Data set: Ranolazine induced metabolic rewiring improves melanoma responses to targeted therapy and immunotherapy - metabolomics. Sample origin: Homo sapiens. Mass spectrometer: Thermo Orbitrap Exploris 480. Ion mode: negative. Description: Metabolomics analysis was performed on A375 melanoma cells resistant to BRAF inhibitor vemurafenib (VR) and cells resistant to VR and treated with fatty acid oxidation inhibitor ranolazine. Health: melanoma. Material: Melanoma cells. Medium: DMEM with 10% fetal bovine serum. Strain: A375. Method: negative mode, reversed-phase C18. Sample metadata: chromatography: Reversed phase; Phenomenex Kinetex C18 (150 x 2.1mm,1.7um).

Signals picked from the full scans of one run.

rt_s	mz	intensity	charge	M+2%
32	263.475	6.4e4	-	-
32	608.912	5.5e4	-	-
33	280.450	6.0e5	-	-
33	320.062	3.7e5	-	-
33	302.052	1.5e5	-	-
33	438.914	1.1e5	-	-
33	507.993	8.2e4	-	-
33	103.040	7.6e4	-	-
33	134.047	7.3e4	-	-
33	75.009	6.4e5	-	-
33	579.027	5.6e5	1	6
33	89.024	5.4e5	-	-
33	280.949	5.0e5	2	-
33	129.056	2.2e5	-	-
33	621.929	1.6e5	1	27
33	103.004	1.3e5	-	-
33	95.025	1.3e5	-	-
33	109.041	1.3e5	-	-
33	208.974	1.2e5	-	-
33	92.025	1.0e5	-	-
33	506.055	8.4e4	-	-
33	240.977	5.8e4	-	-
33	252.491	5.2e4	-	-
33	135.045	5.1e4	-	-
33	68.014	3.2e5	-	-
33	115.040	2.5e5	-	-
33	289.010	1.8e5	2	-
33	432.971	1.2e5	-	-
33	175.999	7.8e4	-	-
33	598.902	7.6e4	-	-
33	301.475	4.9e4	-	-
33	360.971	3.8e5	-	-
33	353.004	3.7e5	1	-
33	285.911	1.9e5	1	-
33	87.045	1.6e5	-	-
33	418.955	1.5e5	-	-
33	143.071	1.4e5	-	-
33	374.943	8.8e4	-	-
33	394.908	6.2e4	-	-
33	296.999	5.8e4	-	-
33	251.962	5.1e4	-	-
33	546.964	5.1e4	-	-
34	101.024	3.9e5	-	-
34	115.004	3.9e5	-	-
34	268.937	3.3e5	-	-
34	206.968	1.8e5	-	-
34	99.020	1.7e5	-	-
34	504.943	1.4e5	1	-
34	129.092	1.4e5	-	-
34	232.940	9.2e4	-	-
34	587.030	7.9e4	-	-
34	319.007	7.3e4	-	-
34	175.025	7.2e4	-	-
34	599.900	7.1e4	1	-
34	450.946	5.2e4	2	-
34	266.900	4.0e5	-	-
34	269.436	3.8e5	2	-
34	352.968	3.5e5	-	-
34	98.025	3.4e5	-	-
34	288.448	3.1e5	-	-
34	268.916	2.9e5	-	-
34	121.030	2.7e5	-	-
34	288.947	2.6e5	2	-
34	377.013	2.2e5	-	-
34	171.103	2.0e5	-	-
34	524.982	1.9e5	-	-
34	157.087	1.7e5	-	-
34	306.961	1.5e5	-	-
34	268.445	1.4e5	-	-
34	268.943	1.3e5	2	-
34	588.075	1.3e5	-	-
34	252.486	1.0e5	-	-
34	628.057	1.0e5	-	-
34	678.985	9.0e4	-	-
34	127.040	8.5e4	-	-
34	550.025	6.6e4	-	-
34	303.083	6.5e4	-	-
34	439.434	5.8e4	-	-
34	402.011	5.2e5	1	-
34	354.984	2.9e5	-	-
34	613.140	2.3e5	-	-
34	161.046	1.5e5	-	-
34	215.982	1.4e5	-	-
34	67.342	1.3e5	-	-
34	427.026	1.2e5	-	-
34	116.035	1.2e5	-	-
34	461.010	1.0e5	-	-
34	334.958	7.8e4	-	-
34	247.057	7.6e4	-	-
34	577.903	7.4e4	-	-
34	465.982	7.0e4	-	-
34	415.005	6.7e4	-	-
34	267.900	5.3e4	-	-
34	481.977	7.7e5	-	-
34	368.999	6.4e5	1	-
34	305.069	6.3e5	2	-
34	210.029	5.3e5	-	-
34	442.017	5.0e5	1	-
34	115.051	4.1e5	-	-
34	74.025	4.0e5	-	-
34	566.051	3.8e5	-	-
34	611.145	3.3e5	-	-
34	183.996	2.5e5	-	-
34	308.978	2.5e5	-	-
34	264.943	1.8e5	-	-
34	72.009	1.7e5	-	-
34	458.948	1.5e5	-	-
34	336.973	1.1e5	-	-
34	337.436	7.0e4	-	-
34	498.935	6.7e4	-	-
34	382.888	6.4e4	-	-
34	246.939	6.2e4	-	-
34	306.067	6.0e4	-	-
34	321.066	5.8e4	-	-
34	659.885	5.2e4	-	-
34	91.030	4.9e4	-	-
35	174.947	3.9e5	-	-
35	178.973	1.8e5	-	-
35	318.424	1.5e5	-	-
35	212.910	1.5e5	-	-
35	227.402	1.4e5	-	-
35	194.900	1.3e5	-	-
35	213.908	1.2e5	-	-
35	266.958	1.0e5	-	-
35	337.935	7.6e4	-	-
35	480.982	4.9e4	-	-
35	556.924	1.2e5	-	-
35	198.893	6.3e4	-	-
35	636.858	5.3e4	-	-
35	521.984	6.3e5	-	-
35	138.971	6.5e4	-	-
35	338.066	5.3e4	-	-
36	136.892	7.4e5	-	-
36	308.005	3.9e5	-	-
36	372.994	3.0e5	-	-
36	264.952	6.8e5	-	-
36	405.982	4.9e5	-	-
36	454.976	3.0e5	-	-
36	632.919	2.3e5	-	-
36	580.938	1.9e5	-	-
36	286.843	1.9e5	-	-
36	211.001	1.0e5	-	-
36	709.122	9.8e4	-	-
36	362.929	8.9e4	-	-
36	607.078	5.7e5	-	-
36	380.940	5.3e5	-	-
36	364.944	4.3e5	-	-
36	230.991	3.9e5	-	-
36	503.959	1.8e5	-	-
36	260.026	1.7e5	-	-
36	385.818	1.5e5	-	-
36	137.892	1.4e5	-	-
36	601.937	1.3e5	-	-
36	145.014	6.6e5	-	-
36	534.943	4.7e5	-	-
36	135.895	2.7e5	-	-
37	197.895	2.8e5	-	-
37	544.797	2.5e5	-	-
37	288.997	1.1e5	-	-
37	173.009	3.9e5	-	-
37	448.816	2.0e5	-	-
37	230.015	1.9e5	-	-
37	306.077	6.0e5	-	-
37	880.785	3.9e5	-	-
37	102.056	3.7e5	-	-
37	230.007	3.7e5	-	-
37	889.298	3.4e5	-	-
37	512.823	3.3e5	-	-
37	87.009	3.1e5	-	-
37	334.880	2.8e5	-	-
37	742.334	2.6e5	-	-
37	129.019	2.6e5	-	-
37	424.966	2.1e5	-	-
37	160.062	2.0e5	-	-
37	241.012	1.3e5	-	-
37	447.818	5.8e5	-	-
37	392.905	4.8e5	-	-
37	573.966	4.1e5	-	-
37	289.033	3.6e5	-	-
37	840.310	3.2e5	-	-
37	142.975	3.0e5	-	-
37	545.795	2.8e5	-	-
37	114.020	2.5e5	-	-
37	178.884	2.3e5	-	-
37	88.040	2.0e5	-	-
37	414.846	2.0e5	-	-
37	73.231	1.8e5	-	-
38	171.006	6.6e5	-	-
38	446.820	6.5e5	-	-
38	371.015	6.0e5	-	-
38	603.965	5.6e5	-	-
38	475.990	4.4e5	-	-
38	254.913	3.4e5	-	-
38	333.060	3.2e5	-	-
38	642.774	3.1e5	-	-
38	225.841	2.1e5	-	-
38	608.079	1.9e5	-	-
38	188.866	3.6e5	-	-
38	80.975	5.4e5	-	-
38	248.864	6.4e5	-	-
38	167.834	2.8e5	-	-
39	555.638	7.0e5	-	-
39	162.842	6.9e5	-	-
39	542.627	6.9e5	-	-
39	446.718	6.4e5	-	-
39	616.592	6.4e5	-	-
39	758.494	6.3e5	-	-
39	164.840	6.0e5	-	-
39	484.668	5.4e5	-	-
39	508.671	5.4e5	-	-
39	472.694	7.5e5	-	-
39	513.647	7.4e5	-	-
39	663.536	7.3e5	-	-
39	390.709	7.2e5	-	-
39	764.485	7.1e5	-	-
39	486.664	6.8e5	-	-
39	524.662	6.7e5	-	-
39	661.539	6.6e5	-	-
39	822.444	6.2e5	-	-
39	662.540	5.8e5	-	-
39	660.542	5.7e5	-	-
39	706.527	5.6e5	-	-
39	673.552	5.4e5	-	-
39	380.740	4.2e5	-	-
39	640.579	3.6e5	-	-
39	613.597	2.7e5	-	-
39	633.558	7.6e5	-	-
39	508.623	7.6e5	-	-
39	342.733	6.7e5	-	-
39	110.899	6.1e5	-	-
39	487.663	5.1e5	-	-
39	203.082	5.1e5	-	-
39	414.736	4.1e5	-	-
39	501.673	3.1e5	-	-
40	450.710	5.2e5	-	-
40	296.822	5.0e5	-	-
40	174.931	7.7e5	-	-
40	316.872	7.6e5	-	-
40	304.871	6.5e5	-	-
40	288.858	6.4e5	-	-
40	500.794	6.2e5	-	-
40	376.827	5.6e5	-	-
40	302.856	5.1e5	-	-
40	160.915	3.7e5	-	-
40	360.815	3.6e5	-	-
40	176.010	3.3e5	-	-
40	560.902	7.4e5	-	-
40	184.960	6.8e5	-	-
40	310.906	6.4e5	-	-
40	398.875	6.4e5	-	-
40	466.880	5.6e5	-	-
40	678.816	5.1e5	-	-
40	200.054	5.0e5	-	-
40	318.869	4.7e5	-	-
40	546.886	4.5e5	-	-
40	606.842	4.1e5	-	-
40	680.814	4.1e5	-	-
40	342.931	3.9e5	-	-
40	246.895	3.5e5	-	-
40	480.879	3.4e5	-	-
40	118.051	3.1e5	-	-
40	618.861	3.0e5	-	-
40	676.819	2.8e5	-	-
40	540.834	2.8e5	-	-
40	414.867	2.5e5	-	-
40	666.797	2.2e5	-	-
40	103.952	2.0e5	-	-
40	760.819	1.9e5	-	-
40	104.035	1.8e5	-	-
40	225.062	1.8e5	-	-
40	312.885	1.8e5	-	-
40	422.919	7.2e5	-	-
40	252.947	6.6e5	-	-
40	562.899	5.8e5	-	-
40	490.925	5.6e5	-	-
40	548.884	5.5e5	-	-
40	246.960	5.5e5	-	-
40	408.904	4.9e5	-	-
40	392.909	4.8e5	-	-
40	620.858	4.5e5	-	-
40	260.910	4.0e5	-	-
40	281.982	3.9e5	-	-
40	556.915	3.8e5	-	-
40	236.931	3.8e5	-	-
40	628.889	3.5e5	-	-
40	474.912	3.4e5	-	-
40	342.913	3.0e5	-	-
40	436.914	2.9e5	-	-
40	394.906	2.8e5	-	-
40	630.886	2.8e5	-	-
40	364.940	2.7e5	-	-
40	700.864	2.6e5	-	-
40	688.845	2.5e5	-	-
40	336.930	2.4e5	-	-
40	88.040	2.3e5	-	-
40	354.911	2.3e5	-	-
40	186.939	2.1e5	-	-
40	548.866	2.0e5	-	-
40	564.896	1.9e5	-	-
40	410.919	1.9e5	-	-
40	644.819	1.6e5	-	-
41	154.062	2.7e5	-	-
41	490.907	2.6e5	-	-
41	298.932	2.4e5	-	-
41	652.851	2.0e5	-	-
41	558.912	1.7e5	-	-
41	644.884	1.6e5	-	-
41	564.878	1.6e5	-	-
41	792.895	1.5e5	-	-
41	724.908	3.4e5	-	-
41	196.059	3.1e5	-	-
41	726.905	2.9e5	-	-
41	586.926	2.8e5	-	-
41	349.969	2.6e5	-	-
41	572.910	2.4e5	-	-
41	586.905	1.6e5	-	-
41	342.979	1.5e5	-	-
41	503.947	1.4e5	-	-
41	570.931	6.6e5	-	-
41	75.009	6.4e5	-	-
41	668.947	3.9e5	-	-
41	784.864	2.6e5	-	-
41	520.915	1.8e5	-	-
41	506.900	1.7e5	-	-
41	578.873	1.6e5	-	-
41	662.102	7.2e5	-	-
41	184.059	5.2e5	-	-
41	382.550	5.0e5	-	-
41	504.923	4.2e5	-	-
41	121.030	2.8e5	-	-
42	312.095	7.6e5	-	-
42	432.948	6.8e5	-	-
42	458.100	6.5e5	-	-
42	294.094	5.8e5	-	-
42	230.047	5.7e5	-	-
42	378.956	5.1e5	-	-
42	644.902	3.6e5	-	-
42	540.103	3.6e5	-	-
42	273.098	3.5e5	-	-
42	259.119	3.4e5	-	-
42	129.056	3.1e5	-	-
42	750.950	2.9e5	-	-
42	380.953	2.5e5	-	-
42	712.889	2.2e5	-	-
42	710.893	2.0e5	-	-
42	582.957	1.8e5	-	-
42	666.868	1.7e5	-	-
42	616.871	1.2e5	-	-
42	666.950	7.3e5	-	-
42	350.945	7.2e5	-	-
42	652.934	6.8e5	-	-
42	460.959	6.3e5	-	-
42	200.955	5.1e5	-	-
42	748.952	4.9e5	-	-
42	572.928	4.8e5	-	-
42	654.931	4.4e5	-	-
42	320.971	4.0e5	-	-
42	518.917	3.7e5	-	-
42	600.921	3.5e5	-	-
42	446.943	3.3e5	-	-
42	816.940	3.2e5	-	-
42	296.953	3.1e5	-	-
42	736.933	3.0e5	-	-
42	808.909	2.9e5	-	-
42	115.040	2.9e5	-	-
42	734.937	2.9e5	-	-
42	528.947	2.8e5	-	-
42	690.911	2.8e5	-	-
42	462.956	2.3e5	-	-
42	668.929	1.9e5	-	-
42	588.903	1.9e5	-	-
42	418.933	1.8e5	-	-
42	758.898	1.7e5	-	-
42	113.993	1.4e5	-	-
42	542.962	6.2e5	-	-
42	498.957	6.1e5	-	-
42	580.960	6.0e5	-	-
42	772.997	5.5e5	1	38
42	624.965	5.4e5	-	-
42	181.072	5.3e5	-	-
42	758.982	5.3e5	-	-
42	514.951	4.7e5	-	-
42	706.969	4.1e5	-	-
42	662.963	4.1e5	-	-
42	855.000	4.0e5	-	-
42	678.974	4.0e5	-	-
42	610.949	3.7e5	-	-
42	402.974	3.5e5	-	-
42	418.950	3.1e5	-	-
42	544.959	3.1e5	-	-
42	772.914	2.6e5	-	-
42	692.953	2.2e5	-	-
42	626.962	2.1e5	-	-
42	854.918	2.1e5	-	-
42	840.901	1.8e5	-	-
42	602.918	1.7e5	-	-
42	234.976	1.6e5	-	-
42	744.966	1.6e5	-	-
42	678.957	1.3e5	-	-
43	388.984	7.7e5	-	-
